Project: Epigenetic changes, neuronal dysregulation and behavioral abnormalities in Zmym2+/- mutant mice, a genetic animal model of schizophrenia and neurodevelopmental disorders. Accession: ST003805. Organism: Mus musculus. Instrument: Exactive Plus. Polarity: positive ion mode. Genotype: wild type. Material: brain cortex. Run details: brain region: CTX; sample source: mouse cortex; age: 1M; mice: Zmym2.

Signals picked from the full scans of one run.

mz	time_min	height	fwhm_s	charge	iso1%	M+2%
840.638	9.33	1.2e6	3	1	23	-
770.607	9.33	1.2e6	3	1	47	-
863.636	9.33	9.9e5	3	1	38	-
728.560	9.34	1.6e7	4	1	49	14
779.576	9.34	6.0e6	6	1	26	-
772.622	9.34	1.9e6	5	1	42	10
750.541	9.34	1.4e6	3	1	61	-
826.574	9.36	9.5e5	7	-	-	-
788.617	9.37	6.9e8	5	1	48	13
746.570	9.37	1.9e7	3	1	41	11
800.108	9.37	2.1e6	4	2	51	-
811.101	9.37	9.6e5	5	-	-	-
794.606	9.37	8.2e5	3	-	-	-
770.570	9.37	1.8e6	3	-	-	-
846.669	9.37	8.9e5	5	1	70	-
752.560	9.38	4.7e7	4	1	49	13
799.606	9.38	2.1e6	4	-	-	-
808.665	9.38	1.1e6	5	1	56	-
774.542	9.39	3.8e6	5	1	50	-
785.655	9.39	1.3e6	4	1	48	-
838.633	9.40	2.8e7	4	-	-	-
797.589	9.40	1.4e7	4	-	-	-
840.639	9.40	4.6e6	3	1	21	5
796.585	9.41	2.6e7	4	-	-	-
839.636	9.41	1.5e7	3	-	-	-
798.591	9.41	3.7e6	4	-	-	-
594.583	9.41	4.2e6	3	1	37	11
818.567	9.41	2.6e6	3	1	59	-
860.615	9.41	1.3e6	4	1	61	-
576.572	9.42	1.3e6	4	1	48	-
616.565	9.42	1.4e6	3	1	33	-
612.557	9.43	7.8e6	3	1	40	10
895.576	9.43	1.3e6	3	1	40	-
617.512	9.44	3.0e6	3	1	41	12
626.573	9.44	1.1e6	4	1	49	-
772.586	9.45	2.3e6	4	-	-	-
776.616	9.45	2.1e6	4	1	45	11
837.618	9.45	1.1e6	5	-	-	-
806.683	9.45	1.0e6	3	1	33	-
817.642	9.45	9.3e5	4	-	-	-
814.633	9.46	2.9e7	5	1	51	14
805.680	9.46	2.3e6	3	-	-	-
773.590	9.46	1.2e6	5	-	-	-
836.614	9.46	2.2e6	5	-	-	-
864.649	9.47	1.1e6	5	1	50	-
800.662	9.47	2.4e7	4	1	54	15
822.644	9.48	3.1e7	4	-	-	-
782.651	9.48	6.6e6	4	1	53	16
824.650	9.48	4.6e6	4	-	-	-
812.673	9.48	1.8e6	4	1	31	-
823.647	9.49	1.6e7	4	-	-	-
831.700	9.49	1.3e6	5	1	56	15
825.653	9.49	9.6e5	4	-	-	-
811.669	9.49	3.5e6	3	-	-	-
620.598	9.49	9.0e5	4	-	-	-
686.573	9.50	2.0e6	3	1	43	14
691.528	9.50	1.0e6	3	1	49	13
755.579	9.51	1.8e6	4	1	26	-
748.623	9.52	2.2e7	3	1	46	12
848.660	9.52	1.8e7	3	1	55	17
826.678	9.52	1.1e7	3	1	54	15
746.607	9.52	4.9e6	3	1	44	-
704.560	9.52	3.9e6	4	1	44	18
808.667	9.52	3.1e6	3	1	48	-
770.605	9.52	1.6e6	3	1	42	-
864.633	9.52	1.0e6	2	1	51	20
562.520	9.52	9.7e5	14	-	-	-
810.682	9.54	1.5e6	4	-	-	-
778.576	9.55	2.8e6	3	1	48	-
890.640	9.55	2.4e6	3	1	49	18
802.633	9.55	1.8e6	6	1	52	14
643.528	9.55	1.2e6	5	1	40	-
832.664	9.55	8.4e5	3	-	-	-
638.573	9.55	2.2e6	5	1	44	10
822.603	9.56	1.3e6	3	1	47	24
628.553	9.56	1.1e6	7	1	37	-
804.591	9.57	1.4e6	3	1	47	-
662.573	9.57	3.5e7	3	1	45	11
667.528	9.57	2.2e7	3	1	47	11
341.305	9.57	1.1e6	4	1	23	-
645.547	9.57	8.7e5	3	1	48	13
676.588	9.58	8.5e6	4	1	46	12
683.502	9.58	2.8e6	3	1	49	-
840.648	9.58	1.4e6	10	-	-	-
864.650	9.59	1.3e6	5	1	57	-
684.204	9.59	2.6e6	3	1	63	48
767.603	9.59	1.2e6	3	1	48	13
784.668	9.61	6.9e6	4	1	53	16
806.649	9.61	1.2e7	3	1	52	-
824.659	9.61	7.9e6	3	1	51	-
802.678	9.61	4.9e6	3	1	55	16
593.599	9.61	4.3e6	4	1	43	8
766.656	9.61	8.0e5	4	1	53	15
646.615	9.62	1.3e6	4	1	48	-
752.558	9.63	3.3e6	5	1	46	-
818.594	9.63	9.1e5	9	1	44	15
774.540	9.63	8.3e5	4	1	43	-
730.576	9.63	2.3e7	4	1	46	13
772.623	9.64	2.8e6	4	1	50	-
812.616	9.64	1.2e6	4	1	52	-
790.633	9.65	2.0e7	3	1	47	13
774.638	9.65	5.0e6	5	1	50	13
810.683	9.66	2.9e7	4	1	53	16
802.574	9.66	3.4e6	4	1	52	-
792.673	9.66	3.1e6	3	1	60	17
841.725	9.66	1.0e6	4	1	47	22
832.665	9.66	2.9e7	5	1	55	15
780.592	9.66	2.6e7	3	1	50	18
848.636	9.66	1.5e6	4	1	58	23
679.432	9.66	1.3e6	4	1	48	17
836.660	9.68	8.7e6	4	1	55	15
814.678	9.68	5.7e6	3	1	57	15
796.667	9.68	1.7e6	3	1	46	-
783.609	9.68	1.7e6	4	1	23	-
579.536	9.69	1.6e6	4	1	36	-
866.665	9.70	4.2e6	4	1	58	16
804.591	9.70	2.3e6	4	-	-	-
824.618	9.70	1.7e6	3	1	50	14
809.613	9.71	1.0e6	3	-	-	-
664.589	9.72	9.0e5	3	1	48	12
756.592	9.72	5.9e6	5	1	49	16
805.595	9.72	1.1e6	4	-	-	-
816.650	9.73	2.3e7	6	1	53	15
787.670	9.73	1.0e7	3	1	49	14
614.573	9.73	4.0e6	4	1	41	9
774.603	9.73	2.5e6	4	1	52	13
838.631	9.73	2.4e6	6	1	51	-
786.683	9.73	1.4e6	3	-	-	-
628.589	9.73	1.4e6	5	1	46	10
778.574	9.73	1.0e6	5	-	-	-
619.529	9.73	3.2e6	4	1	43	10
809.665	9.73	1.5e6	3	-	-	-
808.665	9.74	3.4e6	3	-	-	-
813.686	9.78	1.9e7	3	1	53	15
835.668	9.78	3.4e6	3	-	-	-
834.680	9.79	3.6e6	3	-	-	-
820.665	9.81	5.0e6	3	1	54	15
798.684	9.81	1.8e6	3	1	51	14
806.608	9.81	1.7e6	3	1	54	18
838.676	9.81	1.3e6	3	1	46	17
644.597	9.83	1.0e6	3	1	46	12
842.665	9.84	4.9e6	5	1	52	15
622.615	9.84	1.2e6	3	1	47	10
645.544	9.84	4.2e6	3	1	43	10
846.681	9.84	1.0e6	3	1	58	16
640.589	9.86	4.4e6	4	1	44	11
654.605	9.86	1.8e6	3	1	44	10
833.712	9.87	1.5e6	3	1	51	12
789.686	9.87	9.0e5	3	1	52	16
850.676	9.88	3.7e7	5	1	55	16
828.694	9.88	2.6e7	4	1	54	16
810.683	9.88	6.4e6	4	1	54	-
866.650	9.88	1.8e6	6	1	54	21
859.736	9.88	1.4e6	3	1	68	16
648.630	9.89	6.3e6	3	1	49	11
630.619	9.89	1.6e6	3	1	45	12
670.613	9.91	2.9e6	4	1	43	11
815.701	9.92	1.0e6	4	1	50	14
732.591	9.92	1.1e6	3	1	43	17
656.584	9.93	1.1e6	9	1	41	10
776.654	9.94	1.3e6	4	1	48	14
801.686	9.94	1.4e6	3	1	48	14
808.623	9.96	1.8e6	3	1	60	19
892.652	9.97	1.1e6	3	1	53	19
795.634	9.98	9.8e5	3	1	50	14
758.608	10.00	7.1e6	5	1	48	16
834.681	10.01	2.4e7	4	1	55	15
812.699	10.01	1.5e7	3	1	56	16
853.694	10.01	1.2e6	5	-	-	-
780.589	10.01	1.2e6	6	1	46	-
830.709	10.01	1.9e6	4	1	53	16
794.688	10.01	1.7e6	4	1	54	-
850.655	10.03	1.1e6	3	1	50	18
818.665	10.04	1.8e6	4	1	54	16
647.460	10.06	7.5e6	4	1	47	10
864.692	10.07	1.8e6	3	1	55	15
784.623	10.07	1.7e6	5	1	52	18
647.560	10.12	1.6e6	6	1	45	-
642.605	10.13	9.5e5	6	-	-	-
836.697	10.14	4.1e6	3	1	50	16
814.715	10.14	1.5e6	3	-	-	-
815.702	10.14	5.1e6	3	1	52	15
758.224	10.17	1.7e6	4	1	73	57
629.550	10.17	8.2e5	4	1	43	-
844.682	10.18	9.9e6	4	1	54	16
866.664	10.18	1.0e6	4	1	47	18
846.624	10.18	9.4e5	5	1	54	16
848.697	10.21	9.9e5	3	1	53	16
870.697	10.23	3.6e6	4	1	54	16
673.576	10.23	8.2e5	6	1	51	13
672.628	10.25	1.4e6	4	1	46	11
650.646	10.25	9.8e5	3	1	50	11
878.708	10.27	1.0e6	6	1	56	18
760.624	10.30	1.0e6	4	1	48	-
684.616	10.32	8.5e5	7	1	46	13
786.639	10.37	1.2e6	5	1	47	20
858.697	10.38	1.1e6	4	1	54	18
846.697	10.45	9.0e5	3	1	57	16
872.712	10.56	9.3e6	4	1	56	16
814.673	10.58	7.9e6	3	1	59	19
